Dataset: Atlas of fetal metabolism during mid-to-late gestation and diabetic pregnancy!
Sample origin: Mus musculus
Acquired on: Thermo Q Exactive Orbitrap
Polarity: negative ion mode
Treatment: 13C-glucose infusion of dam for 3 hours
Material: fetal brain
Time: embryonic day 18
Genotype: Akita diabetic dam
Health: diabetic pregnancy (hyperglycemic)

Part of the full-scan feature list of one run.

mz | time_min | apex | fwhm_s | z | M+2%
129.023 | 6.05 | 1.9e4 | 16 | - | -
180.092 | 6.05 | 1.7e4 | 22 | - | -
164.037 | 6.10 | 1.7e5 | 22 | - | -
211.038 | 6.10 | 9.1e4 | 25 | - | -
326.071 | 6.10 | 7.7e4 | 28 | - | -
159.076 | 6.10 | 7.2e4 | 25 | - | -
135.046 | 6.10 | 6.0e4 | 31 | - | -
330.065 | 6.10 | 4.0e4 | 25 | - | -
137.985 | 6.10 | 3.5e4 | 19 | - | -
290.087 | 6.10 | 3.4e4 | 25 | - | -
324.055 | 6.10 | 2.8e4 | 28 | - | -
135.021 | 6.10 | 2.8e4 | 31 | - | -
135.037 | 6.10 | 2.0e4 | 22 | - | -
182.976 | 6.10 | 1.6e4 | 57 | - | -
114.956 | 6.10 | 1.5e4 | 245 | - | -
230.985 | 6.10 | 1.4e4 | 94 | - | -
309.045 | 6.15 | 1.3e5 | 31 | 1 | -
341.170 | 6.15 | 1.2e5 | 19 | - | -
141.065 | 6.15 | 7.3e4 | 25 | - | -
245.113 | 6.15 | 6.5e4 | 28 | - | -
363.152 | 6.15 | 4.9e4 | 16 | - | -
356.064 | 6.15 | 4.0e4 | 16 | - | -
182.896 | 6.15 | 3.9e4 | 50 | - | -
362.101 | 6.15 | 3.7e4 | 19 | - | -
120.065 | 6.15 | 2.8e4 | 19 | - | -
273.027 | 6.15 | 1.9e4 | 16 | - | -
162.039 | 6.15 | 1.7e4 | 44 | - | -
193.034 | 6.21 | 3.4e4 | 25 | - | -
290.060 | 6.21 | 2.7e4 | 16 | - | -
184.988 | 6.21 | 2.0e4 | 72 | - | -
291.064 | 6.21 | 1.6e4 | 16 | - | -
365.118 | 6.26 | 1.3e5 | 16 | - | -
103.002 | 6.26 | 1.1e5 | 31 | - | -
347.108 | 6.26 | 9.3e4 | 16 | 1 | -
383.112 | 6.26 | 8.3e4 | 19 | - | -
141.015 | 6.26 | 6.8e4 | 19 | - | -
182.955 | 6.26 | 6.8e4 | 129 | - | -
327.158 | 6.26 | 5.8e4 | 19 | - | -
90.970 | 6.26 | 5.3e4 | 157 | - | -
135.070 | 6.26 | 5.2e4 | 28 | - | -
325.039 | 6.26 | 4.3e4 | 31 | - | -
355.050 | 6.26 | 4.1e4 | 25 | - | -
262.128 | 6.26 | 3.1e4 | 13 | - | -
356.118 | 6.26 | 2.5e4 | 28 | - | -
384.179 | 6.26 | 2.5e4 | 15 | - | -
236.076 | 6.26 | 2.1e4 | 19 | - | -
193.070 | 6.26 | 2.0e4 | 22 | - | -
175.023 | 6.26 | 2.0e4 | 75 | - | -
224.998 | 6.26 | 1.9e4 | 15 | - | -
188.938 | 6.26 | 1.8e4 | 13 | - | -
347.056 | 6.26 | 1.8e4 | 16 | - | -
290.068 | 6.26 | 1.7e4 | 13 | - | -
129.013 | 6.26 | 1.7e4 | 15 | - | -
161.055 | 6.26 | 1.7e4 | 15 | - | -
220.117 | 6.31 | 1.1e5 | 22 | - | -
158.117 | 6.31 | 6.2e4 | 22 | - | -
195.073 | 6.31 | 6.0e4 | 15 | - | -
345.102 | 6.31 | 5.9e4 | 19 | - | -
152.994 | 6.31 | 5.9e4 | 19 | - | -
353.155 | 6.31 | 5.5e4 | 12 | - | -
182.956 | 6.31 | 5.2e4 | 47 | - | -
185.005 | 6.31 | 5.1e4 | 19 | - | -
99.043 | 6.31 | 5.0e4 | 25 | - | -
154.016 | 6.31 | 4.6e4 | 19 | - | -
173.081 | 6.31 | 3.4e4 | 28 | - | -
160.096 | 6.31 | 3.3e4 | 22 | - | -
238.049 | 6.31 | 3.0e4 | 28 | - | -
206.101 | 6.31 | 2.6e4 | 19 | - | -
209.065 | 6.31 | 2.6e4 | 22 | - | -
135.007 | 6.31 | 2.4e4 | 28 | - | -
204.086 | 6.31 | 1.9e4 | 15 | - | -
183.023 | 6.31 | 1.8e4 | 19 | - | -
352.123 | 6.31 | 1.8e4 | 13 | - | -
315.091 | 6.36 | 1.7e5 | 19 | 1 | -
197.020 | 6.36 | 9.6e4 | 22 | - | -
437.068 | 6.36 | 5.0e4 | 19 | - | -
303.057 | 6.36 | 4.6e4 | 19 | - | -
279.051 | 6.36 | 4.2e4 | 34 | - | -
267.024 | 6.36 | 4.1e4 | 19 | - | -
321.112 | 6.36 | 3.9e4 | 16 | - | -
322.081 | 6.36 | 3.3e4 | 15 | - | -
182.946 | 6.36 | 2.9e4 | 31 | - | -
191.055 | 6.36 | 2.9e4 | 28 | - | -
135.018 | 6.36 | 2.8e4 | 19 | - | -
144.101 | 6.36 | 2.4e4 | 19 | - | -
153.015 | 6.36 | 2.1e4 | 12 | - | -
182.980 | 6.36 | 2.0e4 | 15 | - | -
157.010 | 6.36 | 1.9e4 | 28 | - | -
269.211 | 6.36 | 1.5e4 | 22 | - | -
346.116 | 6.36 | 1.5e4 | 28 | - | -
323.077 | 6.41 | 1.3e5 | 19 | 1 | -
142.915 | 6.41 | 7.3e4 | 19 | - | -
140.917 | 6.41 | 7.1e4 | 22 | - | -
252.934 | 6.41 | 6.9e4 | 25 | - | -
254.932 | 6.41 | 6.2e4 | 25 | - | -
359.046 | 6.41 | 6.2e4 | 22 | - | -
367.103 | 6.41 | 3.5e4 | 19 | - | -
178.070 | 6.41 | 2.8e4 | 47 | - | -
329.097 | 6.41 | 2.4e4 | 15 | - | -
184.968 | 6.41 | 1.3e4 | 22 | - | -
80.915 | 6.46 | 1.9e5 | 22 | - | -
78.917 | 6.46 | 1.6e5 | 25 | - | -
307.065 | 6.46 | 1.5e5 | 25 | 1 | -
257.076 | 6.46 | 7.2e4 | 22 | - | -
269.960 | 6.46 | 6.7e4 | 25 | - | -
146.080 | 6.46 | 6.0e4 | 28 | - | -
271.958 | 6.46 | 5.9e4 | 25 | - | -
198.070 | 6.46 | 4.7e4 | 16 | - | -
266.999 | 6.46 | 3.8e4 | 16 | - | -
265.001 | 6.46 | 3.6e4 | 25 | - | -
254.881 | 6.46 | 3.5e4 | 19 | - | -
261.991 | 6.46 | 3.1e4 | 12 | - | -
262.986 | 6.46 | 2.8e4 | 12 | - | -
125.034 | 6.46 | 2.8e4 | 25 | - | -
456.129 | 6.46 | 2.6e4 | 15 | - | -
256.058 | 6.46 | 2.3e4 | 16 | - | -
252.053 | 6.46 | 2.3e4 | 12 | - | -
211.082 | 6.46 | 2.3e4 | 19 | - | -
353.087 | 6.46 | 2.2e4 | 19 | - | -
377.056 | 6.46 | 2.1e4 | 16 | - | -
284.124 | 6.46 | 2.1e4 | 25 | - | -
435.052 | 6.46 | 2.0e4 | 12 | - | -
196.073 | 6.52 | 1.6e5 | 16 | - | -
199.803 | 6.52 | 1.6e5 | 22 | - | -
293.053 | 6.52 | 1.1e5 | 22 | - | -
223.048 | 6.52 | 1.0e5 | 25 | - | -
220.038 | 6.52 | 9.2e4 | 25 | - | -
219.035 | 6.52 | 7.3e4 | 40 | - | -
174.039 | 6.52 | 7.0e4 | 44 | - | -
303.000 | 6.52 | 5.1e4 | 19 | - | -
272.053 | 6.52 | 4.7e4 | 22 | - | -
224.011 | 6.52 | 4.6e4 | 25 | - | -
206.787 | 6.52 | 4.3e4 | 13 | - | -
205.036 | 6.52 | 4.0e4 | 16 | - | -
263.989 | 6.52 | 3.6e4 | 16 | - | -
282.118 | 6.52 | 3.5e4 | 25 | - | -
192.987 | 6.52 | 3.4e4 | 16 | - | -
283.028 | 6.52 | 3.3e4 | 25 | - | -
295.050 | 6.52 | 3.3e4 | 16 | - | -
252.882 | 6.52 | 2.6e4 | 19 | - | -
411.080 | 6.52 | 2.5e4 | 16 | - | -
74.960 | 6.52 | 2.5e4 | 16 | - | -
222.045 | 6.52 | 2.5e4 | 16 | - | -
268.929 | 6.52 | 2.4e4 | 16 | - | -
182.064 | 6.52 | 2.3e4 | 15 | - | -
164.834 | 6.57 | 2.0e5 | 16 | - | -
320.090 | 6.57 | 1.6e5 | 22 | - | -
92.926 | 6.57 | 1.4e5 | 19 | - | -
94.923 | 6.57 | 1.1e5 | 22 | - | -
304.014 | 6.57 | 7.2e4 | 19 | - | -
196.063 | 6.57 | 6.1e4 | 25 | - | -
165.032 | 6.57 | 6.1e4 | 22 | - | -
239.114 | 6.57 | 5.0e4 | 16 | - | -
306.011 | 6.57 | 5.0e4 | 19 | - | -
190.006 | 6.57 | 3.9e4 | 37 | - | -
221.042 | 6.57 | 3.8e4 | 16 | - | -
158.845 | 6.57 | 3.2e4 | 13 | - | -
152.882 | 6.57 | 3.1e4 | 13 | - | -
201.800 | 6.57 | 2.8e4 | 13 | - | -
330.917 | 6.57 | 2.6e4 | 13 | - | -
312.907 | 6.57 | 1.7e4 | 13 | - | -
227.007 | 6.62 | 6.9e4 | 31 | - | -
132.866 | 6.62 | 6.3e4 | 37 | - | -
403.553 | 6.62 | 5.5e4 | 19 | - | -
254.696 | 6.62 | 5.3e4 | 19 | - | -
226.958 | 6.62 | 5.1e4 | 25 | - | -
808.114 | 6.62 | 4.9e4 | 19 | - | -
327.085 | 6.62 | 4.4e4 | 19 | - | -
134.863 | 6.62 | 3.8e4 | 37 | - | -
96.958 | 6.62 | 3.6e4 | 16 | - | -
190.049 | 6.62 | 3.4e4 | 25 | - | -
150.885 | 6.62 | 2.8e4 | 13 | - | -
180.989 | 6.62 | 2.7e4 | 13 | - | -
248.977 | 6.62 | 2.6e4 | 19 | - | -
136.861 | 6.62 | 2.4e4 | 13 | - | -
250.092 | 6.68 | 1.0e5 | 22 | - | -
260.996 | 6.68 | 9.9e4 | 22 | - | -
262.994 | 6.68 | 9.9e4 | 22 | - | -
245.006 | 6.68 | 7.8e4 | 31 | - | -
253.102 | 6.68 | 7.2e4 | 19 | - | -
348.085 | 6.68 | 7.0e4 | 22 | - | -
572.077 | 6.68 | 6.2e4 | 19 | - | -
251.095 | 6.68 | 5.5e4 | 19 | - | -
252.098 | 6.68 | 4.3e4 | 19 | - | -
269.014 | 6.68 | 3.9e4 | 16 | - | -
227.086 | 6.68 | 3.7e4 | 25 | - | -
267.017 | 6.68 | 3.2e4 | 13 | - | -
160.060 | 6.68 | 2.8e4 | 22 | - | -
174.976 | 6.68 | 2.8e4 | 22 | - | -
404.556 | 6.68 | 2.6e4 | 13 | - | -
286.910 | 6.68 | 2.6e4 | 22 | - | -
215.055 | 6.68 | 2.5e4 | 94 | - | -
358.124 | 6.68 | 2.4e4 | 25 | - | -
286.068 | 6.68 | 1.9e4 | 13 | - | -
220.057 | 6.73 | 1.6e5 | 19 | - | -
286.122 | 6.73 | 1.4e5 | 19 | - | -
326.063 | 6.73 | 1.1e5 | 16 | - | -
210.930 | 6.73 | 9.3e4 | 25 | - | -
244.021 | 6.73 | 9.1e4 | 28 | - | -
305.043 | 6.73 | 9.0e4 | 44 | - | -
184.080 | 6.73 | 8.6e4 | 25 | - | -
281.106 | 6.73 | 8.2e4 | 19 | - | -
366.055 | 6.73 | 8.1e4 | 12 | - | -
222.064 | 6.73 | 7.9e4 | 16 | - | -
282.109 | 6.73 | 6.8e4 | 16 | - | -
256.112 | 6.73 | 6.8e4 | 22 | - | -
134.893 | 6.73 | 6.6e4 | 12 | - | -
222.054 | 6.73 | 6.4e4 | 16 | - | -
283.112 | 6.73 | 5.8e4 | 16 | - | -
381.082 | 6.73 | 5.6e4 | 16 | - | -
369.118 | 6.73 | 5.5e4 | 25 | - | -
325.093 | 6.73 | 5.4e4 | 22 | - | -
208.993 | 6.73 | 5.2e4 | 19 | - | -
285.044 | 6.73 | 5.0e4 | 16 | - | -
221.060 | 6.73 | 4.9e4 | 12 | - | -
132.065 | 6.73 | 4.1e4 | 22 | - | -
519.183 | 6.73 | 3.8e4 | 12 | - | -
346.070 | 6.73 | 3.6e4 | 12 | - | -
246.019 | 6.73 | 3.3e4 | 22 | - | -
375.139 | 6.73 | 2.6e4 | 22 | - | -
379.014 | 6.73 | 2.4e4 | 22 | - | -
255.109 | 6.73 | 2.2e4 | 13 | - | -
311.107 | 6.78 | 2.0e5 | 19 | - | -
185.011 | 6.78 | 1.6e5 | 22 | - | -
381.029 | 6.78 | 1.4e5 | 31 | 1 | -
112.986 | 6.78 | 1.1e5 | 94 | - | -
344.073 | 6.78 | 1.1e5 | 16 | - | -
247.039 | 6.78 | 1.1e5 | 19 | - | -
178.005 | 6.78 | 8.7e4 | 12 | - | -
371.134 | 6.78 | 8.6e4 | 16 | - | -
247.049 | 6.78 | 7.4e4 | 19 | - | -
227.102 | 6.78 | 7.0e4 | 94 | - | -
249.055 | 6.78 | 7.0e4 | 19 | - | -
158.042 | 6.78 | 6.1e4 | 12 | - | -
373.097 | 6.78 | 5.3e4 | 16 | - | -
214.994 | 6.78 | 5.2e4 | 25 | - | -
227.034 | 6.78 | 5.1e4 | 34 | - | -
344.108 | 6.78 | 5.0e4 | 19 | - | -
377.154 | 6.78 | 4.9e4 | 12 | - | -
500.123 | 6.78 | 4.9e4 | 16 | - | -
131.044 | 6.78 | 4.6e4 | 22 | - | -
186.087 | 6.78 | 4.4e4 | 31 | - | -
418.110 | 6.78 | 4.3e4 | 16 | - | -
88.002 | 6.78 | 4.1e4 | 78 | - | -
171.076 | 6.78 | 3.7e4 | 22 | - | -
228.063 | 6.78 | 3.6e4 | 16 | - | -
226.905 | 6.78 | 3.3e4 | 25 | - | -
247.003 | 6.78 | 3.3e4 | 25 | - | -
363.021 | 6.78 | 3.1e4 | 12 | - | -
208.045 | 6.78 | 2.9e4 | 28 | - | -
72.991 | 6.78 | 2.4e4 | 85 | - | -
321.045 | 6.78 | 2.4e4 | 16 | - | -
401.055 | 6.83 | 1.7e5 | 28 | 1 | -
300.119 | 6.83 | 1.6e5 | 22 | 1 | -
391.107 | 6.83 | 1.4e5 | 16 | - | -
288.119 | 6.83 | 1.3e5 | 22 | 1 | 21
195.009 | 6.83 | 1.1e5 | 16 | - | -
391.134 | 6.83 | 1.0e5 | 16 | - | -
195.018 | 6.83 | 1.0e5 | 13 | - | -
299.023 | 6.83 | 9.9e4 | 19 | - | -
72.007 | 6.83 | 9.7e4 | 19 | - | -
144.005 | 6.83 | 9.7e4 | 25 | - | -
306.148 | 6.83 | 8.5e4 | 12 | - | -
146.044 | 6.83 | 8.5e4 | 28 | - | -
377.128 | 6.83 | 8.3e4 | 13 | - | -
210.032 | 6.83 | 7.9e4 | 25 | - | -
384.117 | 6.83 | 7.7e4 | 16 | - | -
405.086 | 6.83 | 6.7e4 | 16 | - | -
274.176 | 6.83 | 6.1e4 | 19 | - | -
368.122 | 6.83 | 5.7e4 | 16 | - | -
209.065 | 6.83 | 4.6e4 | 19 | - | -
319.002 | 6.83 | 4.5e4 | 16 | - | -
377.000 | 6.83 | 4.3e4 | 13 | - | -
134.044 | 6.83 | 4.1e4 | 19 | - | -
250.059 | 6.83 | 3.6e4 | 12 | - | -
94.991 | 6.83 | 2.4e4 | 47 | - | -
398.055 | 6.83 | 2.4e4 | 22 | - | -
298.113 | 6.88 | 1.8e5 | 19 | 1 | -
201.069 | 6.88 | 1.6e5 | 19 | - | -
431.102 | 6.88 | 1.5e5 | 19 | - | -
198.059 | 6.88 | 1.4e5 | 19 | 1 | -
358.134 | 6.88 | 1.3e5 | 12 | - | -
256.048 | 6.88 | 1.1e5 | 34 | - | -
399.093 | 6.88 | 1.1e5 | 19 | - | -
443.119 | 6.88 | 1.1e5 | 16 | - | -
309.092 | 6.88 | 9.0e4 | 16 | - | -
103.997 | 6.88 | 8.5e4 | 448 | - | -
322.093 | 6.88 | 8.4e4 | 16 | - | -
357.066 | 6.88 | 8.1e4 | 44 | - | -
264.107 | 6.88 | 7.7e4 | 16 | - | -
177.039 | 6.88 | 6.9e4 | 16 | - | -
449.112 | 6.88 | 6.4e4 | 16 | - | -
375.113 | 6.88 | 4.9e4 | 19 | - | -
270.128 | 6.88 | 4.4e4 | 22 | - | -
118.084 | 6.88 | 3.9e4 | 16 | - | -
221.065 | 6.88 | 3.8e4 | 12 | - | -
395.061 | 6.88 | 3.3e4 | 12 | - | -
388.123 | 6.88 | 3.3e4 | 19 | - | -
164.953 | 6.88 | 1.9e4 | 289 | - | -
314.017 | 6.94 | 1.7e5 | 22 | - | -
521.030 | 6.94 | 1.7e5 | 18 | - | -
149.044 | 6.94 | 1.3e5 | 34 | - | -
381.070 | 6.94 | 8.6e4 | 22 | - | -
231.097 | 6.94 | 8.5e4 | 31 | - | -
195.057 | 6.94 | 7.8e4 | 16 | - | -
304.133 | 6.94 | 7.7e4 | 16 | - | -
334.079 | 6.94 | 7.4e4 | 12 | - | -
396.016 | 6.94 | 6.8e4 | 18 | - | -
369.065 | 6.94 | 4.8e4 | 19 | - | -
398.096 | 6.94 | 2.8e4 | 12 | - | -
383.098 | 6.99 | 1.3e5 | 16 | 1 | -
190.030 | 6.99 | 7.3e4 | 16 | - | -
389.119 | 6.99 | 7.1e4 | 15 | - | -
427.124 | 6.99 | 6.4e4 | 15 | - | -
182.969 | 6.99 | 5.9e4 | 235 | - | -
312.105 | 6.99 | 5.0e4 | 12 | - | -
320.064 | 7.04 | 1.2e5 | 22 | - | -
368.105 | 7.04 | 3.4e4 | 12 | - | -
999.105 | 7.09 | 1.9e5 | 15 | - | -
248.975 | 7.09 | 1.6e5 | 22 | - | -
254.032 | 7.09 | 8.7e4 | 40 | - | -
299.100 | 7.09 | 7.8e4 | 22 | - | -
367.102 | 7.09 | 6.7e4 | 15 | - | -
197.974 | 7.09 | 4.7e4 | 18 | - | -
90.044 | 7.14 | 1.4e5 | 28 | - | -
167.996 | 7.14 | 1.2e5 | 25 | - | -
334.043 | 7.14 | 1.1e5 | 34 | - | -
125.985 | 7.14 | 1.1e5 | 25 | - | -
756.149 | 7.14 | 1.1e5 | 15 | - | -
149.985 | 7.14 | 1.0e5 | 21 | - | -
93.971 | 7.14 | 9.0e4 | 18 | - | -
373.123 | 7.14 | 7.8e4 | 12 | - | -
294.027 | 7.14 | 7.2e4 | 12 | - | -
503.040 | 7.14 | 6.4e4 | 12 | - | -
96.976 | 7.14 | 6.0e4 | 322 | - | -
242.078 | 7.14 | 5.8e4 | 22 | - | -
152.994 | 7.14 | 5.4e4 | 12 | - | -
329.122 | 7.14 | 5.4e4 | 12 | - | -
248.982 | 7.19 | 1.4e5 | 9 | - | -
226.047 | 7.19 | 1.3e5 | 22 | - | -
632.114 | 7.19 | 1.3e5 | 12 | - | -
106.979 | 7.19 | 1.3e5 | 18 | - | -
128.006 | 7.19 | 1.1e5 | 28 | - | -
81.951 | 7.19 | 8.7e4 | 21 | - | -
207.988 | 7.19 | 8.4e4 | 25 | - | -
253.012 | 7.19 | 7.9e4 | 15 | - | -
376.030 | 7.19 | 6.7e4 | 15 | - | -
163.986 | 7.19 | 3.9e4 | 15 | - | -
315.048 | 7.24 | 1.8e5 | 31 | - | -
880.145 | 7.24 | 1.6e5 | 15 | - | -
362.076 | 7.24 | 1.4e5 | 19 | - | -
123.895 | 7.24 | 1.4e5 | 18 | - | -
124.116 | 7.24 | 1.3e5 | 25 | - | -
88.047 | 7.24 | 1.1e5 | 22 | - | -
423.093 | 7.24 | 1.0e5 | 15 | - | -
366.082 | 7.24 | 9.7e4 | 31 | - | -
321.104 | 7.24 | 9.2e4 | 31 | - | -
162.956 | 7.24 | 8.2e4 | 681 | - | -
402.162 | 7.24 | 8.2e4 | 19 | - | -
425.052 | 7.29 | 1.6e5 | 19 | - | -
130.076 | 7.29 | 1.5e5 | 12 | - | -
145.078 | 7.29 | 1.3e5 | 25 | - | -
74.022 | 7.29 | 1.3e5 | 31 | - | -
88.029 | 7.29 | 1.2e5 | 16 | - | -
550.065 | 7.29 | 1.1e5 | 12 | - | -
382.061 | 7.29 | 1.1e5 | 28 | - | -
761.186 | 7.29 | 1.0e5 | 22 | - | -
681.134 | 7.29 | 1.0e5 | 12 | - | -
886.200 | 7.29 | 8.7e4 | 19 | - | -
236.003 | 7.29 | 7.4e4 | 65 | - | -
130.013 | 7.29 | 7.1e4 | 56 | - | -
912.124 | 7.29 | 6.5e4 | 19 | - | -
78.957 | 7.29 | 5.0e4 | 22 | - | -
341.071 | 7.29 | 4.8e4 | 53 | - | -
368.097 | 7.29 | 4.6e4 | 28 | - | -
72.016 | 7.29 | 4.2e4 | 37 | - | -
277.057 | 7.35 | 2.0e5 | 22 | - | -
313.134 | 7.35 | 2.0e5 | 19 | - | -
118.039 | 7.35 | 1.9e5 | 34 | - | -
556.120 | 7.35 | 1.5e5 | 19 | - | -
145.040 | 7.35 | 1.4e5 | 16 | - | -
432.125 | 7.35 | 1.3e5 | 16 | - | -
238.019 | 7.35 | 1.3e5 | 37 | - | -
337.087 | 7.35 | 1.3e5 | 31 | - | -
152.042 | 7.35 | 1.2e5 | 28 | - | -
392.199 | 7.35 | 1.2e5 | 15 | - | -
167.064 | 7.35 | 1.1e5 | 40 | - | -
114.026 | 7.35 | 1.1e5 | 37 | - | -
892.255 | 7.35 | 8.5e4 | 15 | - | -
145.106 | 7.35 | 7.9e4 | 16 | - | -
315.140 | 7.35 | 7.6e4 | 16 | - | -
201.019 | 7.35 | 6.1e4 | 28 | - | -
299.980 | 7.35 | 5.2e4 | 15 | - | -
103.029 | 7.35 | 5.2e4 | 37 | - | -
638.169 | 7.35 | 4.6e4 | 15 | - | -
351.123 | 7.35 | 4.4e4 | 19 | - | -
312.131 | 7.40 | 1.9e5 | 22 | - | -
146.057 | 7.40 | 1.9e5 | 25 | - | -
145.054 | 7.40 | 1.6e5 | 16 | - | -
562.175 | 7.40 | 1.4e5 | 16 | - | -
